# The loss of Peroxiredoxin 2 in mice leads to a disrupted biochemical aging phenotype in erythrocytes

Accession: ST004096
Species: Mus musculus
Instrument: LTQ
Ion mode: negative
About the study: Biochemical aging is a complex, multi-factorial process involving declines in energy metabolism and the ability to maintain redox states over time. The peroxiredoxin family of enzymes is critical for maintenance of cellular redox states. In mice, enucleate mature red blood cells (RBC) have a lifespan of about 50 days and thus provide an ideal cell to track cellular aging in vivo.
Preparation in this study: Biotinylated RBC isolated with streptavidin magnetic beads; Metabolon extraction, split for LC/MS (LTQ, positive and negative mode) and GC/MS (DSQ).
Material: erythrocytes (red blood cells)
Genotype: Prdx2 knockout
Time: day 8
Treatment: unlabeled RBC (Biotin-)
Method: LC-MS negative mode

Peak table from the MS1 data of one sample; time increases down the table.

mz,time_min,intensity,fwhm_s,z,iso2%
440.9,4.07,1.1e3,2,-,-
383.6,4.07,1.1e3,3,-,-
379.4,4.07,1.1e3,12,-,-
504.7,4.07,1.1e3,6,-,-
587.8,4.07,7.1e3,2,-,-
253.4,4.07,5.2e3,3,-,-
203.0,4.07,5.0e3,4,-,-
189.2,4.07,3.3e3,2,-,-
154.5,4.07,3.3e3,2,-,-
233.1,4.07,2.7e3,3,-,-
476.4,4.07,2.5e3,3,-,-
223.1,4.07,1.8e3,44,-,-
586.1,4.07,1.8e3,5,-,-
368.2,4.07,1.7e3,3,-,-
270.4,4.07,1.7e3,3,-,-
479.7,4.07,1.6e3,4,-,-
342.4,4.07,1.4e3,7,-,-
744.5,4.07,1.4e3,3,-,-
323.9,4.07,1.3e3,3,-,-
457.1,4.07,1.3e3,3,-,-
690.5,4.07,1.3e3,4,-,-
723.6,4.07,1.2e3,3,-,-
316.7,4.08,4.9e3,4,-,-
228.2,4.08,3.4e3,12,-,-
373.2,4.08,2.3e3,3,-,-
433.5,4.08,1.9e3,3,-,-
262.2,4.08,1.5e3,4,-,-
110.2,4.08,1.5e3,4,-,-
782.1,4.08,1.3e3,3,-,-
321.7,4.08,1.3e3,3,-,-
392.2,4.08,1.1e3,4,-,-
747.1,4.08,1.1e3,3,-,-
475.4,4.08,1.1e3,4,-,-
486.9,4.08,1.0e3,3,-,-
264.3,4.09,1.9e3,8,-,-
511.1,4.09,1.8e3,3,-,-
346.9,4.09,1.3e3,3,-,-
646.4,4.09,1.1e3,4,-,-
261.2,4.09,2.8e3,6,-,-
268.3,4.09,2.0e3,3,-,-
170.2,4.09,1.8e3,6,-,-
303.0,4.09,1.8e3,3,-,-
731.5,4.09,1.6e3,1,-,-
308.6,4.09,1.4e3,7,-,-
326.4,4.09,1.1e3,2,-,-
632.4,4.09,1.0e3,5,-,-
313.1,4.10,1.1e4,2,-,-
301.7,4.10,7.6e3,4,-,-
648.3,4.10,2.5e3,4,-,-
225.1,4.10,2.3e3,6,-,-
272.5,4.10,1.2e3,4,-,-
627.1,4.10,1.2e3,4,-,-
557.8,4.10,1.0e3,3,-,-
314.2,4.11,3.9e3,2,-,-
195.1,4.11,2.3e3,3,-,-
470.4,4.11,1.4e3,3,-,-
533.9,4.11,1.4e3,3,-,-
837.5,4.11,1.0e3,2,-,-
686.3,4.11,3.1e3,2,1,-
293.4,4.11,2.6e3,2,1,-
588.4,4.11,2.0e3,4,-,-
330.4,4.11,1.9e3,4,-,-
275.0,4.11,1.8e3,4,-,-
174.2,4.11,1.2e3,14,-,-
532.5,4.11,1.2e3,5,-,-
373.8,4.11,1.1e3,4,-,-
575.1,4.11,1.0e3,7,-,-
587.7,4.12,6.0e3,3,1,-
302.4,4.12,3.7e3,3,-,-
242.5,4.12,3.4e3,5,-,-
329.4,4.12,1.5e3,6,-,-
286.3,4.12,1.5e3,6,-,-
806.2,4.12,1.1e3,2,-,-
781.7,4.12,1.0e3,4,-,-
626.3,4.13,2.3e3,4,-,-
607.3,4.13,1.7e3,4,-,-
838.4,4.13,1.6e3,3,-,-
326.8,4.13,1.3e3,3,-,-
501.4,4.13,1.1e3,2,-,-
632.0,4.13,1.1e3,4,-,-
555.4,4.13,1.0e3,4,-,-
363.0,4.14,1.1e3,4,-,-
345.7,4.15,1.1e3,2,-,-
432.6,4.15,1.0e3,6,-,-
250.2,4.15,2.7e3,5,-,-
350.5,4.15,1.8e3,9,-,-
394.5,4.15,1.1e3,3,-,-
338.9,4.15,1.0e3,4,-,-
413.5,4.15,1.0e3,3,-,-
396.7,4.16,1.4e3,5,-,-
400.1,4.16,1.0e3,4,-,-
162.1,4.17,4.1e3,5,-,-
315.0,4.17,1.8e3,4,-,-
490.8,4.17,1.4e3,3,-,-
266.3,4.17,1.4e3,16,-,-
424.9,4.17,1.3e3,3,-,-
379.1,4.17,1.3e3,2,-,-
274.5,4.17,1.3e3,5,-,-
448.5,4.17,1.2e3,3,-,-
497.9,4.17,1.2e3,5,-,-
545.0,4.17,1.1e3,4,-,-
657.9,4.17,1.0e3,4,-,-
417.8,4.18,1.9e3,7,-,-
477.4,4.18,1.5e3,3,-,-
546.4,4.18,1.2e3,2,1,-
416.6,4.18,1.1e3,3,-,-
120.3,4.18,2.5e3,19,-,-
436.7,4.18,1.5e3,15,-,-
458.4,4.18,1.5e3,4,-,-
539.7,4.18,1.4e3,3,-,-
309.1,4.18,1.4e3,11,-,-
507.9,4.18,1.0e3,4,-,-
373.1,4.19,1.9e3,5,-,-
429.6,4.19,1.3e3,4,-,-
542.9,4.19,1.2e3,5,-,-
301.0,4.19,1.2e3,8,-,-
412.4,4.19,1.1e3,12,-,-
194.3,4.20,2.7e3,2,-,-
484.5,4.20,1.7e3,6,-,-
517.7,4.20,1.6e3,2,-,-
456.5,4.20,1.5e3,5,-,-
468.5,4.20,1.5e3,1,-,-
396.0,4.20,1.4e3,6,-,-
623.7,4.20,1.3e3,4,-,-
304.0,4.20,1.2e3,6,-,-
499.7,4.20,1.0e3,4,-,-
156.3,4.21,2.3e3,4,-,-
433.4,4.21,1.4e3,6,-,-
378.2,4.21,1.4e3,4,-,-
581.6,4.21,1.4e3,5,-,-
602.1,4.21,1.3e3,2,-,-
348.7,4.21,1.2e3,3,-,-
196.0,4.21,1.1e3,7,-,-
398.8,4.21,1.0e3,5,-,-
476.4,4.21,1.7e3,10,-,-
327.2,4.21,1.6e3,8,-,-
413.9,4.21,1.3e3,6,-,-
503.3,4.21,1.0e3,10,-,-
546.7,4.21,1.0e3,2,-,-
398.5,4.22,1.2e3,4,-,-
419.3,4.22,1.1e3,7,-,-
526.5,4.22,1.0e3,8,-,-
484.1,4.23,1.4e3,3,-,-
485.5,4.23,1.3e3,5,-,-
242.2,4.23,1.2e3,7,-,-
397.5,4.23,1.2e3,1,-,-
606.5,4.23,1.1e3,1,-,-
369.9,4.23,1.1e3,6,-,-
678.2,4.23,1.1e3,5,-,-
612.9,4.23,1.0e3,4,1,-
524.4,4.24,1.8e3,16,1,-
564.2,4.24,1.4e3,8,-,-
295.3,4.24,1.4e3,11,-,-
329.1,4.24,1.4e3,2,-,-
462.2,4.24,1.3e3,5,-,-
303.4,4.24,1.2e3,1,-,-
478.7,4.24,1.1e3,7,-,-
502.2,4.24,4.0e3,7,-,-
417.1,4.24,1.6e3,6,-,-
308.7,4.24,1.5e3,4,-,-
343.1,4.24,1.4e3,5,-,-
407.8,4.24,1.3e3,4,-,-
563.6,4.24,1.2e3,4,-,-
340.8,4.24,1.1e3,5,-,-
474.4,4.24,1.0e3,8,-,-
286.7,4.25,2.5e3,6,1,-
482.3,4.25,1.4e3,9,-,-
452.6,4.25,1.3e3,8,-,-
388.8,4.25,1.2e3,3,-,-
463.8,4.25,1.1e3,11,-,-
238.2,4.25,1.0e3,9,-,-
399.6,4.25,1.0e3,6,-,-
242.5,4.26,3.2e3,8,-,-
500.5,4.26,1.4e3,4,-,-
373.5,4.26,1.3e3,9,-,-
345.7,4.26,1.2e3,5,-,-
467.2,4.26,1.1e3,5,-,-
464.8,4.26,1.0e3,9,-,-
312.1,4.27,2.0e3,5,-,-
235.1,4.27,1.5e3,6,-,-
458.5,4.27,1.1e3,1,-,-
461.4,4.27,1.1e3,5,-,-
444.7,4.27,1.1e3,3,-,-
253.2,4.28,9.9e3,2,-,-
396.3,4.28,1.8e3,3,-,-
416.7,4.28,1.8e3,3,-,-
314.6,4.28,1.7e3,4,-,-
251.9,4.28,1.2e3,9,-,-
309.1,4.28,1.1e3,4,-,-
406.7,4.28,1.0e3,7,-,-
370.7,4.28,1.6e3,6,-,-
446.1,4.28,1.6e3,3,-,-
460.6,4.28,1.3e3,8,-,-
263.1,4.28,1.2e3,6,-,-
556.9,4.28,1.2e3,5,-,-
197.1,4.29,4.1e3,3,-,-
264.7,4.29,1.6e3,6,-,-
398.3,4.29,1.4e3,2,-,-
441.4,4.29,1.3e3,4,-,-
445.4,4.29,1.1e3,2,-,-
